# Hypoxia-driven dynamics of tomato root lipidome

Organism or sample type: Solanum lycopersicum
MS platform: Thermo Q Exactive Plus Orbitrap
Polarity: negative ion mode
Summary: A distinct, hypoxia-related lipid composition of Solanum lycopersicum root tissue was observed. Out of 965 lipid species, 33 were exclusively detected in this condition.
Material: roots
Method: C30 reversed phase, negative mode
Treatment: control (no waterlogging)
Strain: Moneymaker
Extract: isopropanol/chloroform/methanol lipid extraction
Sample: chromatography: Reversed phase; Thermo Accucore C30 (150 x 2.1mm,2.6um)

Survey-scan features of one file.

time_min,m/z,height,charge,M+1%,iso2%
26.56,239.0593,1.5e5,-,-,-
26.56,146.9223,1.4e5,-,-,-
26.56,154.9725,1.3e5,-,-,-
26.56,293.0489,1.2e5,-,-,-
26.56,313.0785,1.1e5,-,-,-
26.56,190.8584,1.0e5,-,-,-
26.56,184.8889,1.0e5,-,-,-
26.56,160.8915,1.0e5,-,-,-
26.56,195.0242,9.4e4,-,-,-
26.56,264.9343,9.4e4,-,-,-
26.56,170.8322,9.4e4,-,-,-
26.56,241.8562,9.2e4,-,-,-
26.56,129.9744,6.9e4,-,-,-
26.56,144.0265,6.7e4,-,-,-
26.56,192.8556,6.5e4,-,-,-
26.56,165.0398,6.5e4,-,-,-
26.56,167.8332,6.0e4,-,-,-
26.56,158.8920,5.8e4,-,-,-
26.56,161.8929,5.6e4,-,-,-
26.56,243.8532,5.5e4,-,-,-
26.63,113.0229,2.2e5,-,-,-
26.63,112.9442,1.1e5,-,-,-
26.63,104.6401,5.9e4,-,-,-
26.65,683.6345,3.6e5,1,54,14
26.68,915.7292,3.2e5,1,57,21
26.69,112.9803,1.8e5,-,-,-
26.69,112.9807,1.5e5,-,-,-
26.70,113.0228,2.3e5,-,-,-
26.75,112.9798,1.7e5,-,-,-
26.76,929.7449,1.2e5,1,71,-
26.76,239.0594,6.0e4,-,-,-
26.81,280.8981,3.1e5,1,12,-
26.81,154.9725,9.9e4,-,-,-
26.81,163.8392,8.0e4,-,-,-
26.81,165.8362,7.6e4,-,-,-
26.81,195.0242,6.6e4,-,-,-
26.84,112.9807,1.9e5,-,-,-
26.86,182.9877,1.2e5,-,-,-
26.88,113.0238,1.5e5,-,-,-
26.91,929.7447,1.9e5,1,51,24
26.92,112.9808,2.0e5,-,-,-
26.96,336.8554,1.6e5,1,15,46
26.96,334.8544,1.1e5,-,-,-
26.96,317.0056,9.8e4,-,-,-
26.97,258.9006,3.3e5,-,-,-
26.97,330.8567,1.2e5,-,-,-
26.97,333.8557,1.1e5,-,-,-
26.97,335.8558,7.9e4,-,-,-
26.97,332.8548,6.1e4,-,-,-
26.99,112.9800,2.0e5,-,-,-
27.01,112.9457,2.0e5,-,-,-
27.03,146.9222,1.0e5,-,-,-
27.07,180.9721,4.6e5,1,3,-
27.07,216.8790,3.0e5,-,-,-
27.07,929.7449,2.6e5,1,58,19
27.07,154.9725,2.5e5,-,-,-
27.07,224.8797,2.1e5,-,-,-
27.07,218.8773,1.9e5,-,-,-
27.07,221.8782,1.9e5,-,-,-
27.07,190.8874,1.6e5,-,-,-
27.07,195.0242,1.5e5,-,-,-
27.07,239.0594,1.2e5,-,-,-
27.07,264.9342,1.2e5,-,-,-
27.07,170.8322,1.1e5,-,-,-
27.07,165.8362,1.0e5,-,-,-
27.07,293.0489,8.7e4,-,-,-
27.07,313.0784,8.5e4,-,-,-
27.07,168.8351,8.1e4,-,-,-
27.07,144.0266,7.8e4,-,-,-
27.07,163.8392,7.6e4,-,-,-
27.07,189.8881,7.0e4,-,-,-
27.07,129.9744,6.8e4,-,-,-
27.07,172.8291,5.8e4,-,-,-
27.13,146.9224,1.0e5,-,-,-
27.18,113.0227,2.3e5,-,-,-
27.20,117.9349,3.2e5,-,-,-
27.20,200.8581,1.2e5,-,-,-
27.25,955.7603,4.8e5,1,69,26
27.25,146.9223,8.9e4,-,-,-
27.29,943.7604,1.4e5,1,59,-
27.29,146.9647,1.4e5,-,-,-
27.29,241.8561,1.4e5,-,-,-
27.29,131.0337,1.2e5,-,-,-
27.29,243.8532,8.2e4,-,-,-
27.29,185.0810,7.7e4,-,-,-
27.31,280.8981,4.1e5,-,-,-
27.31,112.9449,2.0e5,-,-,-
27.31,384.9352,1.2e5,-,-,-
27.31,243.9527,1.1e5,-,-,-
27.31,317.0056,1.1e5,-,-,-
27.31,234.9234,9.5e4,-,-,-
27.36,112.9804,1.7e5,-,-,-
27.38,146.9222,8.5e4,-,-,-
27.40,113.0221,1.8e5,-,-,-
27.42,943.7605,4.0e5,1,57,22
27.46,112.9456,1.8e5,-,-,-
27.47,957.7760,4.1e5,1,61,25
27.49,112.9803,1.9e5,-,-,-
27.55,112.9449,2.0e5,-,-,-
27.57,969.7759,4.4e5,1,70,27
27.57,146.9222,7.7e4,-,-,-
27.64,113.0235,2.0e5,-,-,-
27.64,867.8167,6.4e4,1,79,-
27.70,983.7916,1.8e5,1,74,-
27.70,163.8392,8.1e4,-,-,-
27.73,154.9725,2.5e5,-,-,-
27.73,195.0242,1.8e5,-,-,-
27.73,264.9343,6.4e4,-,-,-
27.76,112.9448,1.9e5,-,-,-
27.78,971.7916,5.0e5,1,68,22
27.82,112.9803,2.1e5,-,-,-
27.89,739.6972,3.8e5,1,50,12
27.89,983.7919,1.0e5,-,-,-
27.89,302.9536,6.4e4,-,-,-
27.91,158.9898,9.2e4,-,-,-
27.94,117.9349,3.8e5,-,-,-
27.94,101.9322,1.0e5,-,-,-
27.96,112.9459,1.8e5,-,-,-
27.98,131.0337,1.2e5,-,-,-
28.00,112.9802,2.3e5,-,-,-
28.00,997.8074,8.4e4,1,70,-
28.03,112.9446,1.8e5,-,-,-
28.07,985.8071,7.4e4,1,58,-
28.11,112.9803,1.8e5,-,-,-
28.13,753.7130,4.4e5,1,51,16
28.15,113.0229,2.2e5,-,-,-
28.21,222.8776,4.9e5,-,-,-
28.21,220.8769,3.9e5,-,-,-
28.21,216.8790,3.1e5,-,-,-
28.21,146.9647,2.8e5,-,-,-
28.21,145.0494,2.6e5,-,-,-
28.21,224.8797,2.1e5,-,-,-
28.21,221.8782,1.9e5,-,-,-
28.21,234.9235,1.9e5,-,-,-
28.21,190.8874,1.6e5,-,-,-
28.21,243.9527,1.5e5,-,-,-
28.21,285.0315,1.0e5,-,-,-
28.21,172.8290,9.6e4,-,-,-
28.21,160.8915,8.9e4,-,-,-
28.21,196.8781,8.0e4,-,-,-
28.21,236.9206,7.8e4,-,-,-
28.21,143.0337,7.0e4,-,-,-
28.21,192.8895,6.0e4,-,-,-
28.21,186.8871,5.9e4,-,-,-
28.21,189.8882,5.8e4,-,-,-
28.24,163.8392,2.0e5,-,-,-
28.24,170.8322,2.0e5,-,-,-
28.24,218.8773,1.9e5,-,-,-
28.24,243.8532,1.8e5,-,-,-
28.24,293.0490,1.7e5,-,-,-
28.24,170.9432,1.4e5,-,-,-
28.24,144.0266,1.3e5,-,-,-
28.24,129.9744,1.2e5,-,-,-
28.24,168.8352,1.1e5,-,-,-
28.24,264.9342,1.0e5,-,-,-
28.24,188.8870,1.0e5,-,-,-
28.24,281.8980,8.4e4,1,17,-
28.24,167.8332,6.6e4,-,-,-
28.27,272.0193,1.2e5,-,-,-
28.27,187.8879,9.1e4,-,-,-
28.27,251.8851,7.1e4,-,-,-
28.27,226.9627,7.0e4,-,-,-
28.27,250.9644,6.0e4,-,-,-
28.32,113.0238,1.1e5,-,-,-
28.34,112.9801,2.4e5,-,-,-
28.34,396.8908,6.1e4,-,-,-
28.37,767.7285,3.4e5,1,48,-
28.37,210.9157,1.6e5,-,-,-
28.37,397.8886,9.7e4,-,-,-
28.40,112.9456,1.8e5,-,-,-
28.46,116.9197,3.1e5,-,-,-
28.51,213.9100,3.1e5,-,-,-
28.51,348.8855,1.4e5,1,17,-
28.51,214.9086,8.5e4,-,-,-
28.51,246.8522,8.5e4,-,-,-
28.51,296.8929,6.8e4,-,-,-
28.54,228.9053,4.4e5,-,-,-
28.54,319.8725,2.5e5,-,-,-
28.54,317.0056,1.9e5,1,13,-
28.54,321.8696,8.7e4,-,-,-
28.54,250.8469,6.6e4,-,-,-
28.54,270.8696,6.0e4,-,-,-
28.59,781.7440,1.5e5,1,53,-
28.59,520.9095,7.1e4,-,-,-
28.67,165.8362,2.2e5,-,-,-
28.67,190.8584,1.9e5,-,-,-
28.67,192.8557,1.2e5,-,-,-
28.67,167.8331,6.6e4,-,-,-
28.70,113.0239,1.3e5,-,-,-
28.72,112.9453,1.8e5,-,-,-
28.72,268.8755,8.9e4,-,-,-
28.83,241.8561,2.8e5,-,-,-
28.90,112.9804,2.0e5,-,-,-
28.92,520.9097,6.6e4,-,-,-
28.95,455.8474,8.5e4,-,-,-
29.00,113.0219,1.6e5,-,-,-
29.00,809.7754,1.5e5,1,54,-
29.02,112.9804,2.0e5,-,-,-
29.04,112.9802,2.2e5,-,-,-
29.04,186.1127,8.2e4,-,-,-
29.11,113.0229,2.4e5,-,-,-
29.21,248.8492,1.0e5,-,-,-
29.24,212.8450,6.1e4,-,-,-
29.35,837.8063,4.0e5,1,57,-
29.38,103.0385,1.7e5,-,-,-
29.41,112.9803,1.9e5,-,-,-
29.43,334.8546,1.4e5,-,-,-
29.47,112.9457,2.0e5,-,-,-
29.47,112.9803,1.6e5,-,-,-
29.52,113.0234,2.1e5,-,-,-
29.52,338.8574,8.6e4,-,-,-
29.52,135.8935,8.6e4,-,-,-
29.52,332.8547,7.8e4,-,-,-
29.54,136.8903,2.3e5,-,-,-
29.54,121.0281,1.8e5,-,-,-
29.57,335.8559,9.9e4,-,-,-
29.68,865.8377,7.2e4,1,62,-
29.70,112.9800,1.9e5,-,-,-
29.70,162.0185,9.6e4,-,-,-
29.72,113.0226,2.3e5,-,-,-
29.72,336.8554,1.8e5,-,-,-
29.72,333.8558,1.3e5,-,-,-
29.77,289.8662,2.5e5,-,-,-
29.84,879.8533,2.9e5,1,67,-
29.87,150.8884,8.1e4,-,-,-
30.02,112.9803,2.0e5,-,-,-
30.02,113.0237,1.7e5,-,-,-
30.02,178.8581,1.5e5,-,-,-
30.02,165.0183,7.4e4,-,-,-
30.02,196.8538,6.7e4,-,-,-
30.05,214.8509,4.2e5,-,-,-
30.05,284.8670,3.9e5,-,-,-
30.05,177.8590,1.5e5,-,-,-
30.05,330.8568,1.1e5,-,-,-
30.05,176.8581,1.1e5,-,-,-
30.05,258.8756,9.0e4,-,-,-
30.05,255.8760,6.5e4,-,-,-
30.08,112.9462,1.4e5,-,-,-
30.13,907.8845,7.9e4,1,68,-
30.20,119.9456,6.0e4,-,-,-
30.21,100.9321,4.7e5,-,-,-
30.21,112.9802,2.0e5,-,-,-
30.21,174.8600,1.4e5,-,-,-
30.23,180.8586,2.1e5,-,-,-
30.23,112.9463,1.4e5,-,-,-
30.23,211.8455,9.7e4,-,-,-
30.29,216.8479,1.4e5,-,-,-
30.31,113.0231,1.9e5,-,-,-
30.31,179.8593,9.0e4,-,-,-
30.33,112.9461,1.5e5,-,-,-
30.37,213.8464,1.4e5,-,-,-
30.39,112.9807,1.7e5,-,-,-
30.41,113.0224,2.0e5,-,-,-
30.45,181.8366,1.4e5,-,-,-
30.47,179.8395,1.4e5,-,-,-
30.48,193.8148,1.1e5,-,-,-
30.48,182.8605,8.1e4,-,-,-
30.48,243.7550,6.7e4,-,-,-
30.50,198.8076,5.8e4,-,-,-
30.51,214.8458,3.5e5,-,-,-
30.51,112.9462,1.5e5,-,-,-
30.54,211.8501,3.1e5,-,-,-
30.54,113.0228,2.2e5,-,-,-
30.54,138.0184,1.9e5,-,-,-
30.54,182.8558,7.5e4,-,-,-
30.56,112.9801,2.1e5,-,-,-
30.61,321.8140,1.7e5,-,-,-
30.66,162.8380,6.1e4,-,-,-
30.75,112.9449,1.9e5,-,-,-
30.79,127.0387,6.7e4,-,-,-
30.81,299.9190,1.6e5,-,-,-
30.84,112.9802,2.2e5,-,-,-
30.84,112.9808,1.9e5,-,-,-
30.86,113.0238,1.6e5,-,-,-
30.88,112.9457,1.8e5,-,-,-
30.90,160.8408,7.2e4,-,-,-
30.92,241.7576,1.1e5,-,-,-
30.92,212.8450,1.0e5,-,-,-
30.92,239.7600,5.5e4,-,-,-
30.94,201.8013,2.1e5,-,-,-
30.94,319.8170,1.9e5,1,16,-
30.95,112.9450,1.9e5,-,-,-
30.97,367.9064,5.5e4,-,-,-
31.00,232.9863,1.3e5,-,-,-
31.00,256.8748,6.2e4,-,-,-
31.02,277.8212,9.1e4,-,-,-
31.05,273.8272,3.2e5,-,-,-
31.05,275.8241,2.8e5,-,-,-
31.05,113.0223,2.1e5,-,-,-
31.10,112.9452,1.8e5,-,-,-
31.13,323.8111,6.1e4,-,-,-
31.23,112.9804,2.0e5,-,-,-
31.24,134.8935,4.1e5,-,-,-
31.26,113.0228,2.2e5,-,-,-
31.28,252.8769,5.6e4,-,-,-
31.33,112.9803,2.3e5,-,-,-
31.49,113.0233,2.2e5,-,-,-
31.54,150.8884,5.9e4,-,-,-
31.60,113.0222,1.9e5,-,-,-
31.60,160.8916,7.7e4,-,-,-
31.62,288.8648,4.4e5,-,-,-
31.62,117.9349,3.3e5,-,-,-
31.62,292.8677,2.6e5,-,-,-
31.62,112.9800,2.3e5,-,-,-
31.67,286.8653,2.4e5,-,-,-
31.78,112.9803,2.5e5,-,-,-
31.80,113.0232,2.2e5,-,-,-
31.82,112.9456,2.0e5,-,-,-
31.83,134.8934,4.5e5,-,-,-
31.83,212.8450,7.7e4,-,-,-
31.90,113.0227,2.3e5,-,-,-
31.94,207.8362,5.8e4,-,-,-
31.96,112.9459,2.1e5,-,-,-
31.96,175.9803,7.4e4,-,-,-
32.01,112.9808,2.0e5,-,-,-
32.06,112.9802,2.5e5,-,-,-
32.10,134.8934,4.7e5,-,-,-
32.10,158.8921,5.5e4,-,-,-
32.12,113.0229,2.7e5,-,-,-
32.19,112.9800,2.5e5,-,-,-
32.21,160.8916,8.2e4,-,-,-
32.25,112.9803,2.5e5,-,-,-
32.25,150.8884,6.4e4,-,-,-
32.28,103.0386,1.8e5,-,-,-
32.36,134.8934,4.9e5,-,-,-
32.36,112.9450,2.3e5,-,-,-
32.36,113.0240,1.5e5,-,-,-
32.44,300.0676,1.0e5,-,-,-
32.47,287.8660,3.9e5,-,-,-
32.47,116.9194,3.3e5,-,-,-
32.49,113.0226,2.7e5,-,-,-
32.49,112.9803,2.4e5,-,-,-
32.49,115.0386,5.5e4,-,-,-
32.57,112.9972,5.8e4,-,-,-
32.71,212.8450,6.6e4,-,-,-
32.73,113.0229,2.7e5,-,-,-
32.76,112.9804,2.8e5,-,-,-
32.84,134.8937,3.5e5,-,-,-
32.87,112.9807,2.5e5,-,-,-
32.91,160.8916,8.7e4,-,-,-
32.95,113.0226,2.3e5,-,-,-
33.02,134.8934,4.0e5,-,-,-
33.03,112.9800,2.6e5,-,-,-
33.05,112.9448,2.3e5,-,-,-
33.11,113.0229,2.6e5,-,-,-
33.23,188.8871,7.4e4,-,-,-
33.25,135.8935,5.9e4,-,-,-
33.27,368.9614,5.9e4,-,-,-
33.30,134.8934,4.3e5,-,-,-
33.30,112.9457,2.1e5,-,-,-
33.34,112.9802,2.6e5,-,-,-
33.44,348.8856,6.3e4,-,-,-
33.45,134.8934,4.3e5,-,-,-
33.47,113.0227,2.5e5,-,-,-
33.47,212.8450,5.9e4,-,-,-
33.57,112.9806,2.4e5,-,-,-
33.57,112.9975,6.2e4,-,-,-
33.61,145.0495,2.1e5,-,-,-
33.65,112.9449,2.2e5,-,-,-
33.65,100.9245,1.2e5,-,-,-
33.65,160.8915,8.3e4,-,-,-
33.72,134.8934,4.2e5,-,-,-
33.72,113.0237,2.1e5,-,-,-
33.78,112.9800,2.4e5,-,-,-
33.78,188.8871,9.5e4,-,-,-
33.78,100.9245,9.0e4,-,-,-
33.81,113.0228,2.6e5,-,-,-
33.81,112.9441,1.2e5,-,-,-
33.86,323.0472,6.5e4,-,-,-
33.86,139.0058,6.3e4,-,-,-
33.89,134.8934,4.5e5,-,-,-
33.92,112.9803,2.5e5,-,-,-
33.94,117.9349,3.2e5,-,-,-
34.01,112.9456,2.3e5,-,-,-
34.03,113.0219,1.4e5,-,-,-
34.10,112.9462,2.0e5,-,-,-
34.14,113.0230,2.5e5,-,-,-
34.19,112.9803,2.6e5,-,-,-
34.21,112.9449,2.1e5,-,-,-
34.28,112.9875,1.9e5,-,-,-
34.28,150.8884,5.6e4,-,-,-
34.29,113.0237,1.9e5,-,-,-
34.33,112.9803,2.3e5,-,-,-
34.37,134.8936,3.7e5,-,-,-
34.37,112.9803,2.6e5,-,-,-
34.37,112.9459,2.1e5,-,-,-
34.37,188.8871,7.7e4,-,-,-
34.41,100.9446,1.3e5,-,-,-
34.41,164.8944,6.3e4,-,-,-
34.41,135.8935,6.0e4,-,-,-
34.42,112.9446,1.9e5,-,-,-
34.42,138.0184,1.7e5,1,6,-
34.43,113.0227,2.4e5,-,-,-
34.50,113.0230,2.6e5,-,-,-
34.61,134.8936,3.7e5,-,-,-
34.64,113.0240,1.3e5,-,-,-
34.65,112.9455,2.1e5,-,-,-
34.66,113.0225,2.3e5,-,-,-
34.77,113.0224,2.3e5,-,-,-
34.80,158.9898,1.0e5,-,-,-
